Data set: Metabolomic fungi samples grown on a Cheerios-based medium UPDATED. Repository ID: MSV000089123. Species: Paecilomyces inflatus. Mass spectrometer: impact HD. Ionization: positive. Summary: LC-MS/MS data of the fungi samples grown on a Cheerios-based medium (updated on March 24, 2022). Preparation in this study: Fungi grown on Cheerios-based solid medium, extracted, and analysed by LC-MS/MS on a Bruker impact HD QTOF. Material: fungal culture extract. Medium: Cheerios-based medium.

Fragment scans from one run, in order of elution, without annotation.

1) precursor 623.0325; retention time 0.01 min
623.0316:100 540.0072:99 477.9886:35 558.0180:30 475.9944:22 393.9740:17 455.9849:16 415.9683:13 413.9761:9 351.9599:9 541.0093:8 331.9549:8 289.9408:7 311.9461:7 457.9803:5 559.0173:5 414.9690:5 391.9792:5

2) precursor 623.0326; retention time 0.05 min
623.0328:100 540.0048:77 477.9909:35 558.0188:23 475.9930:15 455.9894:15 393.9727:14 415.9728:14 331.9537:13 289.9444:9 351.9628:9 413.9789:9 541.0051:8 125.9916:7 457.9855:6 411.9839:6 287.9450:5 353.9586:5

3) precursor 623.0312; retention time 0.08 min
623.0309:100 540.0076:83 477.9914:30 558.0183:25 393.9705:23 475.9984:15 455.9903:13 413.9771:13 415.9720:12 541.0042:10 289.9436:7 351.9581:7 329.9593:6 353.9606:6 395.9616:5 331.9533:5 287.9440:5 290.9246:4

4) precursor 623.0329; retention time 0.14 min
623.0310:100 540.0060:88 558.0158:32 477.9871:26 393.9736:21 475.9927:15 415.9700:12 455.9848:9 413.9740:9 541.0026:8 351.9620:7 331.9564:6 269.9339:6 416.9590:4 477.0017:4 395.9726:4 457.9865:4

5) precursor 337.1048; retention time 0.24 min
184.1705:100 144.1014:45 123.0808:14 177.0099:10 194.1670:8 239.0401:8 84.0819:7 116.9856:6 149.1027:6 136.0635:6 142.9617:6 149.0100:6 335.1777:6 203.0394:5 205.0427:5 185.1705:5

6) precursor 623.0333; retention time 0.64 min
623.0325:100 540.0067:84 558.0165:29 477.9877:27 455.9896:21 413.9750:16 393.9681:15 415.9738:14 475.9907:14 541.0096:7 457.9843:7 331.9559:6 395.9607:5 353.9524:5 274.9313:4 371.9714:4 478.9909:4 351.9544:4

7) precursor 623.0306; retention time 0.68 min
623.0330:100 540.0064:92 477.9901:49 558.0127:30 393.9691:22 475.9964:20 541.0103:17 413.9743:16 455.9917:15 331.9566:9 373.9655:7 457.9834:7 353.9572:7 351.9656:6 285.9513:6 289.9464:6 415.9671:6 333.9547:5

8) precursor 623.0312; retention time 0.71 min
623.0317:100 540.0064:77 477.9890:27 558.0109:24 393.9691:22 413.9766:13 475.9961:13 415.9739:10 455.9890:10 541.0082:10 351.9608:7 287.9508:6 289.9424:6 290.9205:6 395.9682:5 291.9427:5 411.9824:5 269.9371:5

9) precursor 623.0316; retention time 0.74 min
623.0321:100 540.0054:78 477.9886:27 558.0159:22 475.9934:15 455.9855:15 393.9724:13 541.0107:9 415.9717:9 331.9547:6 413.9734:6 395.9674:5 457.9822:5 289.9400:4 411.9810:4 329.9558:4

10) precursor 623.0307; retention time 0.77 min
623.0325:100 540.0065:89 477.9884:30 558.0175:28 455.9856:20 475.9917:17 541.0092:15 393.9706:14 413.9796:12 415.9706:11 351.9615:8 289.9453:6 331.9570:6 287.9519:5 329.9586:5 269.9418:5 373.9649:4 371.9714:4

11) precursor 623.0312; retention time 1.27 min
623.0331:100 540.0057:93 477.9902:29 558.0173:27 475.9927:25 393.9703:22 331.9549:12 415.9753:12 455.9897:11 413.9750:11 541.0115:10 391.9759:6 289.9379:5 559.0150:5 287.9461:4

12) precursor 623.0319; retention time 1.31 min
623.0319:100 540.0060:77 477.9897:31 558.0171:25 413.9778:14 455.9870:13 475.9945:12 351.9604:10 393.9671:10 331.9564:7 541.0095:7 415.9712:6 291.9421:6 289.9449:5 353.9566:5 478.9915:5 457.9869:4 287.9488:4

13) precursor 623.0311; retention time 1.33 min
623.0329:100 540.0056:90 477.9880:31 558.0186:22 455.9889:16 393.9696:16 475.9904:13 413.9739:11 415.9767:10 331.9561:9 351.9621:8 541.0098:7 457.9869:5 353.9566:4 290.9360:4 269.9359:4 274.9303:4 292.9226:4

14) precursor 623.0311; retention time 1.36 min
623.0341:100 540.0059:83 477.9897:40 558.0186:31 393.9687:17 475.9918:16 455.9903:16 415.9717:14 413.9801:12 331.9520:11 351.9590:11 541.0081:10 457.9831:9 290.9240:6 269.9383:5 311.9459:4 416.9667:4 125.9914:4

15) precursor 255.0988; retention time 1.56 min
165.0666:100 131.0736:31 119.0721:27 130.0642:23 195.0753:12 160.0642:12 177.0680:11 132.0563:10 123.0821:7 95.0854:7 234.9530:7 137.0939:6 253.1382:5 148.0643:5 166.0652:5 131.0500:4 173.0853:4 132.0753:4

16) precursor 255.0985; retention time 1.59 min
165.0663:100 119.0746:41 131.0738:31 130.0665:24 132.0574:19 195.0775:16 160.0626:13 123.0830:13 177.0650:9 137.0975:8 123.1195:7 133.0601:7 151.0701:6 166.0743:6 133.1004:6 118.0692:6 178.0636:5 97.0642:5

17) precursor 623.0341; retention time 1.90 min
623.0323:100 540.0060:84 477.9912:29 558.0178:26 393.9707:20 475.9973:18 415.9722:15 413.9759:15 455.9870:12 541.0094:8 351.9622:7 290.9284:7 289.9399:6 331.9533:6 248.9842:6 291.9426:5 559.0216:5 457.9852:5

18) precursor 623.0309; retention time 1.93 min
623.0315:100 540.0063:70 477.9901:28 558.0181:24 393.9728:15 455.9863:14 475.9950:14 331.9532:9 415.9758:9 541.0040:8 351.9584:8 413.9781:7 478.9862:5 290.9299:5 457.9808:4 248.9776:4 291.9389:4 373.9650:4

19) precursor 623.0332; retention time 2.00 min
623.0332:100 540.0060:86 477.9896:28 475.9922:22 558.0150:22 393.9717:18 455.9877:17 413.9765:15 541.0110:12 415.9729:12 457.9851:9 331.9527:7 476.9957:6 351.9659:6 291.9373:4 373.9630:4 289.9413:4

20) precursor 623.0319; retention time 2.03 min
623.0316:100 540.0069:91 477.9856:38 558.0182:34 475.9928:23 393.9737:16 413.9770:14 455.9868:13 415.9747:12 541.0025:11 331.9542:9 351.9550:7 457.9837:5 289.9424:5 333.9450:5

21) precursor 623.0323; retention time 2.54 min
623.0320:100 540.0081:75 477.9897:28 558.0152:22 475.9922:18 455.9840:16 541.0067:14 415.9771:14 393.9667:13 331.9537:11 413.9753:9 351.9633:8 343.1243:6 457.9827:6 125.9906:4 333.9493:4 559.0206:4 302.0790:4

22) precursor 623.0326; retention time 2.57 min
623.0325:100 540.0068:81 477.9909:37 558.0176:31 475.9916:19 393.9690:14 541.0021:12 413.9761:11 455.9859:10 415.9695:7 331.9563:7 351.9565:6 333.9487:6 395.9681:5 245.9337:5 289.9472:5 411.9781:5 336.9469:5

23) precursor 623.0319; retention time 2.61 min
623.0325:100 540.0063:74 477.9912:27 558.0159:20 475.9939:17 455.9915:16 393.9730:13 541.0084:10 413.9774:10 331.9513:10 415.9744:6 457.9798:5 289.9439:4 559.0225:4 353.9574:4 351.9683:3 352.9395:3

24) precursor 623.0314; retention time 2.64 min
623.0315:100 540.0057:90 477.9913:28 558.0170:24 393.9727:23 455.9879:16 475.9935:14 415.9721:13 413.9792:10 478.9888:9 395.2394:7 541.0162:7 331.9521:7 457.9864:6 353.9572:5 269.9369:5 351.9608:5

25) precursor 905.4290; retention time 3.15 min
317.1371:100 318.1404:17 611.2838:12 335.1479:10 612.2873:4 231.1387:3 319.1434:2

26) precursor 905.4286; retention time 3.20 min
319.1519:100 317.1374:79 320.1556:15 318.1400:10 335.1457:8 613.3018:7 337.1606:7 315.1199:6 615.3151:5 611.2884:2

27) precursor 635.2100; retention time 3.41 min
372.2183:100 365.1951:85 329.1003:39 366.1965:23 367.2088:17 369.1839:16 187.1487:16 365.1457:15 357.1969:14 357.1564:13 249.1491:13 283.1144:13 375.2154:12 137.0573:12 309.1308:12 223.1691:11 361.2349:11 209.0780:11

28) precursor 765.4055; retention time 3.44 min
365.1972:100 366.1986:42 142.0490:22 223.0977:19 347.1839:18 413.1823:17 301.1810:16 415.1990:15 351.0504:14 289.1404:13 391.2097:13 267.1711:12 283.1168:11 123.0427:11 395.1653:11 173.1319:10 393.2292:10 500.2478:9

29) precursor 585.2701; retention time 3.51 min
293.1384:100 291.1224:48 292.1259:41 297.0763:23 294.1414:20 247.1331:13 295.1175:12 217.1239:10 229.1260:10 159.1195:10 181.0834:9 137.0589:8 201.1285:8 205.1222:8 267.1218:8 323.1485:8 359.2191:7 275.1296:7

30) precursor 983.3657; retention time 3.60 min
343.1161:100 361.1268:40 344.1198:18 509.1767:9 362.1300:7 509.6780:6 345.1224:3 510.1802:2 660.2362:2

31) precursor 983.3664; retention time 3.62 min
343.1161:100 361.1266:39 344.1195:18 509.1773:9 362.1301:7 509.6789:6 345.1211:2 510.1806:2 663.2439:2

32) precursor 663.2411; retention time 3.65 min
389.1930:100 343.1164:47 233.1552:27 123.0416:26 209.0799:20 181.0845:19 387.2108:18 187.1481:18 341.1615:17 137.0591:17 387.1864:15 385.1826:15 344.1211:14 388.2015:12 361.1235:11 383.1652:11 661.3116:11 211.0921:10

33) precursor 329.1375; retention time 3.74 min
272.0684:100 209.0444:65 299.0556:42 257.0456:33 229.0498:20 284.0331:18 287.0906:13 228.0432:12 243.0659:12 329.1378:11 243.1992:11 273.0735:10 271.0615:9 244.0724:9 228.1748:8 151.0392:8 201.0534:7 255.0660:7

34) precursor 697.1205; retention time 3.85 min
300.0991:100 185.0559:71 233.1081:60 232.1002:35 396.0153:31 399.1450:24 301.1025:18 272.1050:15 282.0890:12 164.1082:11 234.1115:11 400.1511:8 513.0703:6 155.0449:6 280.9731:6 254.0959:6 397.0218:5 369.1384:5

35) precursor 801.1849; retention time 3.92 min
292.1029:100 383.1621:52 245.1087:41 475.1430:27 427.1422:26 428.1442:15 657.1782:13 294.0996:11 197.0791:11 385.1655:11 293.1109:11 237.1031:10 384.1730:10 282.0869:10 209.0815:9 246.1106:9 753.1858:8 523.1475:8

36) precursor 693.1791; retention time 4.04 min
232.1002:100 415.1236:46 233.1056:31 397.1307:22 416.1259:10 231.0913:10 201.0334:9 326.0925:9 445.1328:9 318.0908:8 369.1342:7 346.0885:7 398.1341:6 183.0550:5 693.1794:5 234.1097:5 387.1367:4 231.0430:3

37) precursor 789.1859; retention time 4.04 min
232.0998:100 415.1251:69 397.1301:39 693.1808:36 233.1062:35 445.1344:29 416.1286:18 463.1442:15 694.1852:12 346.0846:12 398.1345:11 446.1354:11 231.0919:9 201.0316:9 231.0437:8 369.1354:8 318.0897:8 234.1111:6

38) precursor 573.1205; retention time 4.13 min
380.1498:100 462.1232:83 396.1449:68 573.1201:48 289.1071:44 336.1605:36 444.1121:33 363.1470:32 156.0114:32 261.1130:22 412.1417:22 295.0057:21 455.1302:21 285.0215:21 463.1262:20 278.1161:20 215.1075:19 381.1534:19

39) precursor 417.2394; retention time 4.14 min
218.0822:100 228.1384:41 160.0755:41 200.0715:32 189.1032:26 303.1716:19 176.0702:16 219.0845:14 162.0891:13 174.0917:10 186.0926:9 217.0983:8 278.1854:8 173.0841:7 190.1055:7 229.1391:7 213.1140:6 193.0977:6

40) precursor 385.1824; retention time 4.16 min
283.0979:100 255.1009:34 301.1072:27 83.0496:25 259.0983:24 241.0867:18 256.1032:16 284.1001:16 213.0927:13 123.0794:11 258.0898:8 302.1107:6 227.1075:5 137.0614:5 123.0412:4 183.0648:4 139.0752:4 113.0617:4

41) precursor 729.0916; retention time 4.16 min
185.0562:100 300.0987:59 282.0881:35 399.1459:32 284.1037:24 232.0997:22 233.1073:21 417.1562:15 647.1382:11 254.0933:10 301.1020:10 400.1502:8 186.0591:8 272.1033:8 364.0427:8 283.0912:7 481.1011:6 167.0456:5

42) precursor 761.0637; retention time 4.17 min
185.0563:100 300.0994:76 399.1459:34 282.0887:32 233.1070:28 284.1022:21 396.0145:21 232.0986:18 679.1072:14 301.1015:11 272.1025:8 283.0937:6 378.0060:6 186.0617:6 398.1372:6 167.0450:6 234.1107:6 400.1459:5

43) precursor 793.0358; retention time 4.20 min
300.0981:100 185.0560:98 396.0168:40 233.1077:38 282.0866:30 284.1029:26 399.1459:25 232.0992:15 679.1102:12 380.1406:11 272.1043:11 301.1008:9 793.0390:9 513.0721:9 186.0592:8 397.0187:8 234.1086:7 398.0117:7

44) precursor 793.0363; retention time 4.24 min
339.1136:100 396.1356:51 340.1170:29 397.1399:17 249.0666:10 300.0985:9 311.1188:7 397.1816:6 185.0552:5 396.0175:4 337.0983:4 105.0330:3 341.1207:3 399.1997:3 399.1536:3 148.0773:3 282.0869:2 395.1703:2

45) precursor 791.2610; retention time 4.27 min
339.1136:100 396.1354:40 340.1169:24 311.1186:13 397.1385:11 249.0665:10 105.0337:4 148.0761:4 337.0990:4 341.1201:3 312.1212:3 352.1462:3 310.1103:3

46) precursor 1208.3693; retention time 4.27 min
361.0957:100 419.1949:54 418.1173:48 362.0994:23 436.1268:16 420.1981:12 419.1197:11 437.1315:5 379.1078:4 420.1242:3 339.1120:3 396.1348:3

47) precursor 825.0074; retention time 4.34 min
185.0560:100 382.1541:41 300.1000:41 679.1127:25 282.0897:25 284.1032:24 399.1457:21 396.0128:17 443.2293:17 123.0423:13 441.2114:12 680.1116:12 301.1041:11 233.1070:9 383.1636:9 411.2170:9 378.0032:9 237.1098:8

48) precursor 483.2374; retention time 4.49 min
483.2374:100 123.0410:17 193.0817:16 209.0783:16 237.1115:14 181.0839:13 233.1163:11 383.1025:10 235.1354:10 177.0890:10 221.1136:9 239.0891:9 121.1025:9 124.0509:9 223.0952:9 165.0533:8 180.0689:8 121.0622:8

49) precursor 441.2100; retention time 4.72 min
371.1033:100 343.1089:63 327.1119:36 158.0609:30 372.1059:27 383.0974:16 344.1090:14 370.0946:12 355.1091:11 342.1002:10 328.1155:10 181.0850:10 209.0788:8 123.0425:8 315.1194:8 170.0590:7 123.0781:7 121.0630:6

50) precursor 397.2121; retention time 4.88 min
255.1494:100 199.0885:43 257.1675:41 397.2122:37 201.1035:22 256.1539:18 299.1404:15 154.0599:15 325.2298:14 297.1641:12 212.1041:12 97.0643:12 160.0754:12 341.1524:12 257.0919:11 295.1466:10 283.1468:10 285.1595:10

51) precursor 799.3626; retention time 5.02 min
505.2130:100 437.1496:47 255.1762:38 506.2182:36 449.1491:24 781.3460:22 283.1705:15 438.1488:15 123.0420:14 436.1412:12 333.1711:11 799.3624:10 301.1809:10 343.1886:10 237.1630:9 419.1428:9 256.1780:9 782.3490:9

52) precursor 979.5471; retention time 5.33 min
334.1759:100 445.2465:73 346.1763:44 638.3881:40 542.3010:37 360.1910:31 841.4816:24 516.2804:24 446.2486:20 397.2447:19 335.1801:18 639.3947:17 539.3151:13 259.1470:12 543.3057:12 756.4303:11 361.1954:11 199.1076:11

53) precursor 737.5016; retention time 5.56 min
737.5037:100 181.0860:9 465.2504:8 209.0793:6 123.0804:6 179.1095:6 295.1538:5 355.2773:5 293.1729:5 283.1166:5 267.1229:5 311.1458:5 325.1649:5 124.0455:4 385.1882:4 123.0412:4 397.1859:4 113.0597:4

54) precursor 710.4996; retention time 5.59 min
710.4990:100 123.0418:11 707.4927:10 137.0569:9 708.4892:8 209.0785:7 195.0998:6 181.0852:5 253.1045:5 369.1873:5 237.1117:5 674.4771:5 207.1005:5 163.0746:4 191.0687:4 255.1203:4 295.1182:4 183.0631:4

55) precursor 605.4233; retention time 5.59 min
605.4246:100 123.0420:9 97.0650:9 255.1193:8 603.3786:8 197.0806:8 99.0453:8 195.0996:8 329.1575:7 181.0840:7 309.1748:7 123.0806:7 251.1268:6 237.1136:6 279.0815:6 115.0755:6 179.1060:6 137.0567:6

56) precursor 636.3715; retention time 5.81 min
636.3702:100 355.2820:21 323.1494:17 123.0409:14 534.3053:13 490.3195:12 293.1365:11 209.0779:11 237.1101:11 137.0594:10 121.0639:8 179.1060:8 251.1236:8 335.1813:8 311.1474:7 279.1207:7 223.0950:7 351.1789:7

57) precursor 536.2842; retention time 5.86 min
321.1820:100 307.1529:53 395.2552:43 293.1386:14 308.1558:12 151.0733:11 293.1879:10 469.3257:9 339.1930:8 396.2591:7 265.1180:7 309.1655:6 367.2602:6 322.1855:5 265.1910:5 193.0840:4 219.1137:4 123.0435:4

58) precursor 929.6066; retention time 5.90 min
476.2974:100 474.2831:78 477.3030:44 475.2885:30 543.3441:13 477.2337:11 123.0401:9 473.2379:8 195.0980:8 323.1436:8 253.1078:6 197.0789:6 497.2722:6 544.3377:6 123.0817:6 209.0805:5 311.1428:5 237.1134:5

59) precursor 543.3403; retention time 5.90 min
407.2400:100 408.2445:29 543.3423:28 181.0844:13 123.0425:8 209.0776:8 237.1094:6 255.1201:6 341.1585:5 223.0945:4 409.2461:4 195.1014:4 295.1143:3 109.1008:3 121.0637:3 267.1188:3 197.0771:3 295.1538:3

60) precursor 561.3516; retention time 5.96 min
561.3499:100 123.0434:11 505.2853:7 559.3870:6 236.1294:6 195.1005:5 181.0844:5 193.0850:5 408.2448:5 255.1203:4 209.0816:4 329.1568:4 267.1180:4 503.3716:4 221.1149:3 123.0799:3 147.1173:3 283.1164:3

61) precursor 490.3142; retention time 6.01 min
490.3144:100 488.2994:23 434.2490:6 487.3601:4 432.2347:3 435.2515:3 488.3699:3 159.0798:2 169.1006:2 197.0976:2 105.0347:1 241.0861:1 209.0796:1 121.1014:1 277.1436:1 289.1109:1 183.0642:1 123.0818:1

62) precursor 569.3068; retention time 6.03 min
569.3108:100 123.0421:16 181.0832:13 209.0786:12 137.0563:10 295.1522:8 295.1167:8 253.1044:7 237.1109:7 193.0840:7 321.1748:7 211.0968:6 179.0689:6 395.2580:6 325.1608:6 195.1008:6 311.1475:5 267.1189:5

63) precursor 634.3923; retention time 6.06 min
634.3938:100 578.3295:7 532.3259:4 579.3291:3 123.0395:3 385.1654:3 329.1552:3 181.0830:2 105.0326:2 279.1206:1 533.3284:1 251.1266:1 195.0996:1 255.1245:1 341.1541:1 504.2569:1 291.1587:1 631.4286:1

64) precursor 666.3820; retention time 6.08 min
407.2406:100 295.1526:26 408.2439:24 309.1679:16 266.1501:11 423.2352:10 151.0723:9 280.1645:8 567.3189:8 152.0799:6 123.0422:4 138.0645:3 154.0605:3 296.1545:3 409.2461:3 166.0982:3 181.0831:3 165.0877:3

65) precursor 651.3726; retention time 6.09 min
651.3721:100 123.0410:17 421.2613:12 193.0853:11 237.1111:11 207.0990:10 209.0789:9 163.0738:9 649.4548:9 279.1577:8 179.0686:8 181.0842:8 293.1361:8 595.3091:8 623.3708:7 253.1382:7 381.1917:7 195.0984:7

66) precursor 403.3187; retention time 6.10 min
403.3186:100 255.1190:16 123.0817:16 171.1388:13 123.0418:10 183.0650:9 347.2524:9 137.0989:9 197.0771:9 376.2801:8 137.0580:8 125.0587:7 401.2978:7 107.0844:7 99.0437:7 153.0925:7 193.0827:6 109.0631:6

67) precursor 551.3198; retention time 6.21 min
551.3192:100 495.2531:12 549.3367:5 137.0572:3 496.2579:3 123.0421:2 179.0662:2 209.0785:2 197.0770:2 311.1490:2 439.1907:1 251.1288:1 97.0648:1 279.1182:1 237.1123:1 293.1356:1 293.1734:1 193.0840:1

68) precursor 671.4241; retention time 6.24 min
671.4242:100 407.2382:10 360.2164:7 615.3585:6 279.1581:5 376.1965:4 450.2710:4 137.0575:3 669.4052:3 616.3618:3 375.1885:3 197.0801:3 255.1189:3 209.0805:3 295.1513:3 385.1846:2 181.0833:2 195.1002:2

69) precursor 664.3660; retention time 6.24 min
307.1521:100 293.1366:86 407.2413:82 449.2647:52 309.1672:51 375.1917:43 421.2228:37 151.0735:32 266.1502:27 423.2360:20 408.2431:17 123.0435:16 308.1563:14 166.0971:12 294.1407:12 565.2982:12 138.0649:11 279.1587:11

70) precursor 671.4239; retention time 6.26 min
671.4240:100 360.2153:46 407.2408:45 408.2435:11 361.2190:10 615.3597:5 616.3651:2 151.0730:2 669.4126:2 409.2471:2 362.2199:1 219.1232:1

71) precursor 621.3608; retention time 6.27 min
621.3610:100 521.3102:7 618.3596:3 519.2933:3 540.0052:2 522.3123:2 619.3666:2 565.2986:2 619.4418:1 123.0426:1 558.0164:1 477.9905:1 544.2917:1 455.9860:1 393.9737:1 520.2964:1 209.0806:1 465.2436:1

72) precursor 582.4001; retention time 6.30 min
232.1336:100 276.1236:85 230.1183:83 322.1295:61 304.1183:41 294.1341:31 204.1386:28 248.1286:22 169.0495:21 258.1131:18 202.1227:17 277.1265:17 233.1369:16 260.1282:14 231.1212:13 323.1322:11 278.1388:10 378.1924:9

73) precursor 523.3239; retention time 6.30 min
523.3243:100 521.3089:57 465.2458:6 467.2596:5 468.2640:2 466.2490:2 123.0425:2

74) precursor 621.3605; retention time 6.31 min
621.3596:100 540.0079:24 619.4394:12 477.9888:12 558.0110:10 123.0420:8 197.0783:7 519.2917:7 413.9714:6 475.9919:6 277.1794:6 393.9763:6 521.3035:6 619.3649:5 541.0098:5 255.1202:5 329.1619:5 181.0811:5
